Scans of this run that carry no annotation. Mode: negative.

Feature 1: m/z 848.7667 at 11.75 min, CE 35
670.5677 (100), 628.5224 (37), 802.6602 (34), 669.5662 (24), 756.9534 (19), 488.2827 (17), 816.0609 (17), 809.5566 (16), 306.9603 (16), 182.0780 (12), 92.0995 (8)

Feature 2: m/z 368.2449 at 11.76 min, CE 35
324.0911 (100), 224.0761 (28), 148.9965 (24), 72.0824 (20), 104.8901 (20), 229.0331 (20)

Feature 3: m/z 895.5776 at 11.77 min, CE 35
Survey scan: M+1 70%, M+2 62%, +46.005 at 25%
849.5751 (100), 553.3339 (21), 682.6876 (20), 272.8641 (17), 305.2332 (17), 192.1939 (16), 229.0639 (16), 161.8065 (16), 235.7478 (15), 135.1272 (14), 162.9861 (13), 152.0592 (13), 111.0001 (11), 98.1119 (9), 93.9126 (9)

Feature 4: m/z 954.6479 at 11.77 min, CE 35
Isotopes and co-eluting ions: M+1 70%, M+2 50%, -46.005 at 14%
910.6448 (100), 778.5432 (40), 820.5844 (28), 614.1426 (10), 302.7765 (9), 263.1536 (9), 580.8879 (9), 597.9648 (9), 490.8871 (9), 308.9076 (8), 215.9337 (8), 205.9681 (8), 315.1509 (8), 197.2348 (7), 138.0613 (7), 137.9141 (6), 129.0999 (6), 117.0290 (5)

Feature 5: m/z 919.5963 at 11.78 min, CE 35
741.6031 (100), 873.6987 (33), 609.5049 (4), 627.5179 (2), 115.9197 (1), 100.9327 (1), 158.9741 (1)

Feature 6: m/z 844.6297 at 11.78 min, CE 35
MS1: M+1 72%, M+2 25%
627.5167 (100), 724.8804 (88), 617.0631 (83), 161.8328 (73), 178.1130 (65), 113.0686 (55), 109.0153 (47)

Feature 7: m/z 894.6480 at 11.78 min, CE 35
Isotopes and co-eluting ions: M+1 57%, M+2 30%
535.4986 (100), 481.9356 (83), 514.0102 (75), 288.9005 (74), 227.9155 (69), 288.6940 (68), 171.8118 (67), 171.9247 (60), 172.8049 (59), 143.9174 (58), 119.0513 (49), 101.0602 (45), 95.1084 (35)

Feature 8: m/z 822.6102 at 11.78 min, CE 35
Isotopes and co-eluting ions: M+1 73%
327.1558 (100), 519.3665 (98), 380.4000 (96), 244.1025 (91), 281.7870 (89), 469.4447 (86), 241.1305 (78), 152.1342 (77), 187.0559 (77), 124.0429 (76), 140.0193 (66), 107.1190 (65), 108.9854 (52), 95.0073 (42)

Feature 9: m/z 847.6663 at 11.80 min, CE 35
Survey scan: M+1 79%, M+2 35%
669.5646 (100), 801.6624 (91), 627.5178 (60), 242.9074 (16), 648.9566 (16), 363.7956 (16), 257.2430 (15), 320.8259 (15), 197.8237 (13), 104.8579 (10)

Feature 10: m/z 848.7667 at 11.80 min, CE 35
670.5685 (100), 628.5212 (59), 802.6638 (57), 304.9124 (25), 433.2955 (23), 706.6380 (22), 779.6788 (21), 174.9554 (20), 716.8796 (20), 161.1207 (18), 210.1966 (17), 122.9790 (14)

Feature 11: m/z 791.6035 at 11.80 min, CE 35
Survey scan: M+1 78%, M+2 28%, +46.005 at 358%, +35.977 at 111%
745.5985 (100), 655.5484 (91), 627.5174 (36), 745.3933 (14), 620.5282 (12), 333.1139 (12), 377.8133 (11), 143.8501 (10), 189.1435 (10), 137.8184 (9), 110.0742 (7), 97.0651 (7)

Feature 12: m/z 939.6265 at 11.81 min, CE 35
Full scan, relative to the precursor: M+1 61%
893.6210 (100), 891.0856 (12), 890.0026 (12), 242.8306 (10), 214.9941 (10), 198.0512 (10), 182.8735 (9), 123.9891 (8), 127.9371 (8), 111.0138 (7)

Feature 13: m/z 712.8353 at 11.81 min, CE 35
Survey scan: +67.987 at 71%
304.9147 (100), 174.9563 (67), 304.8965 (32), 372.9030 (27), 440.8901 (22), 568.8635 (22), 497.0770 (22), 147.8638 (22), 461.2124 (22), 332.9771 (21), 629.0784 (20), 127.0903 (20), 526.5488 (20), 121.0593 (19)

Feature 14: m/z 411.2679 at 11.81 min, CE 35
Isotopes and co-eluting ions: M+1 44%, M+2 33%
78.9183 (100), 159.0659 (49), 166.7911 (48), 203.1223 (46)

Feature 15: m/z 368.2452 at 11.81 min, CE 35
324.0909 (100), 224.0756 (61), 296.0967 (59), 199.0437 (33), 124.0924 (28)

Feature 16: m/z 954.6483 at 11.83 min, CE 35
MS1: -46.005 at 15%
910.6459 (100), 778.5405 (51), 820.5830 (36), 445.4493 (11), 910.4282 (11), 820.7249 (10), 150.1720 (6), 126.1639 (6), 136.9368 (6)

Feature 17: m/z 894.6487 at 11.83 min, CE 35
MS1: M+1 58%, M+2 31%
459.7979 (100), 519.1417 (96), 439.9590 (95), 133.1077 (79), 216.9676 (77)

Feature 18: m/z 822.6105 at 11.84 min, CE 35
779.6534 (100), 513.2816 (98), 555.9464 (98), 257.0918 (97), 159.8787 (96), 223.8468 (91), 155.0629 (80), 153.8352 (79), 148.1154 (67), 102.8872 (54), 96.8995 (41)

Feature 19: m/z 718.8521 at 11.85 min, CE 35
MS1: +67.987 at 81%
174.9562 (100), 242.9425 (49), 310.9306 (43), 198.9318 (31), 634.5825 (31), 95.0403 (30), 302.1306 (29), 488.9368 (27), 378.9195 (27), 358.3706 (26), 195.2148 (26), 93.1298 (26), 432.2375 (25)

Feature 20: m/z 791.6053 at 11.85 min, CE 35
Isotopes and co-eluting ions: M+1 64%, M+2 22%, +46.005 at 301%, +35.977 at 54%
745.5990 (100), 655.5497 (94), 627.5164 (61), 555.3019 (27), 555.3530 (27), 757.0741 (26), 564.8188 (23), 509.7021 (20), 332.8987 (20), 220.1371 (18), 165.0921 (17), 138.9108 (15), 99.0039 (10)

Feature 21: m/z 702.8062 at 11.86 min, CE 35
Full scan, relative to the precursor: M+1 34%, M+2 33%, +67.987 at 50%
304.9138 (100), 451.4229 (80), 164.9272 (79), 136.8528 (76), 567.0952 (76), 181.0572 (73), 91.0381 (72), 306.8078 (69), 221.8072 (64), 263.7382 (61), 261.9994 (60)

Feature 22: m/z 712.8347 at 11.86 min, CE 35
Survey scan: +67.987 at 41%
304.9146 (100), 174.9557 (40), 447.8070 (32), 372.9021 (30), 166.8628 (30), 259.8181 (29)

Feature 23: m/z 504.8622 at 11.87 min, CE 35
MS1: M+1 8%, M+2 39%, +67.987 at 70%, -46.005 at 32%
164.9264 (100), 174.9550 (71), 232.9131 (38), 300.8988 (17), 467.0748 (15), 209.7660 (15), 325.1047 (15), 477.2184 (14), 207.0870 (14), 448.9843 (14)

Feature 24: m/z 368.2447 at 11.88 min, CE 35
324.0920 (100), 224.0755 (52), 75.0689 (43), 113.1493 (35), 99.9883 (34)

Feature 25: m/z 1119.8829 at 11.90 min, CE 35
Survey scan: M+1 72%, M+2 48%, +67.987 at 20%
941.7784 (100), 789.4224 (17), 878.1365 (15), 468.6913 (15), 286.9340 (14), 608.8293 (13), 575.7491 (12), 540.0111 (12), 273.0285 (11), 248.1849 (11), 163.1390 (10), 157.1599 (10)

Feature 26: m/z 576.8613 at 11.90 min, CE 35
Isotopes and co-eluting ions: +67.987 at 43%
304.9123 (100), 174.9554 (58), 373.1163 (25), 178.9189 (22), 522.8324 (21), 89.0406 (21), 259.2503 (20), 452.8764 (19), 343.1658 (18), 163.0556 (18), 288.2506 (18)

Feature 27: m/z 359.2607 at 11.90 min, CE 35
331.2661 (100), 164.9267 (33), 256.0067 (31), 348.7094 (26), 174.9550 (25), 313.0857 (23), 284.3032 (23), 154.8993 (22), 120.0234 (22)

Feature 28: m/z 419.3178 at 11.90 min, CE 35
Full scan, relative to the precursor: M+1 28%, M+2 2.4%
357.2818 (100), 269.0893 (32), 345.7335 (30), 137.1356 (30), 89.0237 (27), 94.0311 (26), 110.9493 (25)

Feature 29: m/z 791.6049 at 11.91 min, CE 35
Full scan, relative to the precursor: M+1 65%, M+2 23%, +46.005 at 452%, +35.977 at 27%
655.5488 (100), 745.5973 (50), 627.5214 (34), 466.3078 (33), 646.8199 (28), 706.2827 (28), 547.9118 (27), 219.2602 (27), 401.8331 (26), 336.0060 (25), 179.2141 (24), 152.0933 (22), 155.9996 (22), 121.0334 (18), 104.8959 (16)

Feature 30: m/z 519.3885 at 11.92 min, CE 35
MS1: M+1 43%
192.0506 (100), 222.9337 (97), 419.6936 (91), 450.8488 (89), 389.4371 (87), 274.6929 (87), 378.8969 (85), 389.3486 (83), 294.8075 (81), 93.1111 (75)

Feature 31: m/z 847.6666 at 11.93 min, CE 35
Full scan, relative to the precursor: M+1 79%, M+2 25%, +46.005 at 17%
669.5656 (100), 627.5192 (60), 801.6624 (54), 684.2071 (23), 579.4782 (20), 266.0651 (19), 346.1259 (19), 376.8213 (19), 124.8970 (17)

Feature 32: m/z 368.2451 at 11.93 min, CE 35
324.0910 (100), 224.0750 (49), 355.8980 (40), 338.7841 (40), 140.0517 (37), 122.1639 (34), 96.9350 (33), 82.9103 (33)

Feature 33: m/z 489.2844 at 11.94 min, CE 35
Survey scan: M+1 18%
112.9849 (100), 135.8606 (30), 448.7270 (30), 451.0974 (27), 91.8606 (25), 427.2730 (25)

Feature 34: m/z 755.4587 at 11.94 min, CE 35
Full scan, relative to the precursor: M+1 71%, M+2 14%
709.4592 (100), 577.3583 (99), 545.3012 (46), 640.2854 (42), 580.2876 (38), 230.8120 (37), 388.4620 (36), 206.8401 (36), 173.7840 (33), 112.0600 (22)

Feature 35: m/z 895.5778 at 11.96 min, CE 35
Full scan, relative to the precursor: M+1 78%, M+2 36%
849.5717 (100), 410.3185 (28), 392.8048 (27), 176.8762 (23), 275.0648 (21), 219.9613 (21), 272.0793 (21), 255.8712 (20), 236.1195 (20), 109.9339 (14)

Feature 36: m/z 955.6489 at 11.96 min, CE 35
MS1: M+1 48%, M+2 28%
910.6438 (100), 577.3626 (31), 234.9153 (30), 455.4095 (30), 219.7726 (28), 99.0310 (15), 98.0472 (14)

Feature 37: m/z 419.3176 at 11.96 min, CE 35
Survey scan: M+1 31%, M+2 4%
89.0238 (100), 357.2801 (71), 71.0565 (47), 361.3683 (46), 83.9806 (38)

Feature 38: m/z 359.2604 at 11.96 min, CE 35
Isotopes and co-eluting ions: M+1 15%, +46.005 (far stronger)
331.2656 (100), 154.8975 (30), 174.9547 (20), 148.0065 (18), 137.8707 (18), 156.0326 (18), 164.9257 (17), 137.0479 (17)

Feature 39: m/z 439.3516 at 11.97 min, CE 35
173.4039 (100), 165.2563 (18), 198.6046 (17), 116.8527 (16), 74.5679 (16), 313.5603 (16), 422.7956 (15), 76.2699 (15), 102.3871 (15), 119.8168 (14), 71.1942 (14)

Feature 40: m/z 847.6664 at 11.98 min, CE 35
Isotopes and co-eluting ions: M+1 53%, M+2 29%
801.6602 (100), 669.5634 (77), 627.5174 (48), 246.0862 (23), 294.8548 (22), 273.9753 (21), 418.7527 (19), 270.9716 (18), 237.8492 (17)

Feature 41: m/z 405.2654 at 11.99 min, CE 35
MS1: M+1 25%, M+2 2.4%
332.2683 (100), 360.0365 (10), 333.3487 (10), 240.9095 (9), 84.0032 (9), 91.0872 (8)

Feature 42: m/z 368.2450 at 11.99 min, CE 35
324.0914 (100), 296.0966 (79), 224.0760 (71), 200.1083 (47), 360.9127 (44), 86.8692 (44), 163.8496 (42), 103.9769 (39), 113.0041 (37), 302.9016 (37)

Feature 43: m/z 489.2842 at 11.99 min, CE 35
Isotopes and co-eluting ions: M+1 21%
112.9849 (100), 338.7098 (35), 282.9924 (30), 355.7527 (30), 248.2760 (25)

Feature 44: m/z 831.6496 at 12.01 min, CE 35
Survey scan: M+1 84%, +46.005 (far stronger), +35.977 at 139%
699.5588 (100), 265.3018 (96), 637.9510 (94), 112.9848 (84), 257.0589 (81), 757.5312 (80), 244.2552 (80), 306.2393 (80), 779.2659 (80), 343.3602 (71), 99.0889 (43), 107.9288 (41)

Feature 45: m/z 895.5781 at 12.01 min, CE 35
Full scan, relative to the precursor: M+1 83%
849.5758 (100), 529.3997 (36), 172.8922 (27), 107.8524 (19)

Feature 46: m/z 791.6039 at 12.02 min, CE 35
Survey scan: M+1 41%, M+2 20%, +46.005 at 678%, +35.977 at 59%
655.5478 (100), 745.5992 (74), 627.5164 (29), 745.3962 (29), 404.7639 (28), 510.8402 (27), 346.8884 (26), 167.7944 (26), 390.3888 (25), 169.8076 (23), 101.9268 (17), 105.8986 (16)

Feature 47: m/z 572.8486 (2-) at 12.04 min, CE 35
173.4103 (100), 173.4005 (82), 174.9551 (62), 164.9264 (46), 300.9004 (45), 232.9136 (40), 368.8875 (27), 911.2720 (22), 596.0304 (22), 236.0038 (20), 616.5614 (20), 321.2423 (19), 159.7841 (17), 160.8892 (17), 178.7385 (17), 191.2999 (16), 129.5771 (14), 107.0565 (12)

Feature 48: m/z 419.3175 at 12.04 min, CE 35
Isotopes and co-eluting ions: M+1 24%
357.2812 (100), 415.8411 (32), 148.9491 (31), 89.0237 (30), 123.0912 (30), 87.9294 (29)

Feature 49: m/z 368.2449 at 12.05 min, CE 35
224.0761 (100), 324.0919 (89), 131.1470 (44)

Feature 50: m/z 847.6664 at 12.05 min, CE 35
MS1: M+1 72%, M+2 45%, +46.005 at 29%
669.5654 (100), 801.6613 (89), 627.5172 (79), 569.9726 (18), 473.0417 (17), 578.2050 (16), 227.1380 (16), 193.9864 (15), 288.8661 (15), 282.7772 (14), 127.8314 (13)

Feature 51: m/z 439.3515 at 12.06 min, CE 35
174.9550 (100), 166.9231 (100), 122.8498 (35), 147.9280 (32), 108.0217 (30), 78.9255 (29), 74.9861 (29), 271.7804 (27), 312.8004 (26)

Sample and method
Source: Homo sapiens
Mass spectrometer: Obitrap ID-X Tribrid
Clinical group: deceased body donor
Time: 2-10 days (fresh, pre-placement)
Material: tibial bone
Decomposition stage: Fresh
Method: HILIC, negative ESI, metabolomics
Dataset: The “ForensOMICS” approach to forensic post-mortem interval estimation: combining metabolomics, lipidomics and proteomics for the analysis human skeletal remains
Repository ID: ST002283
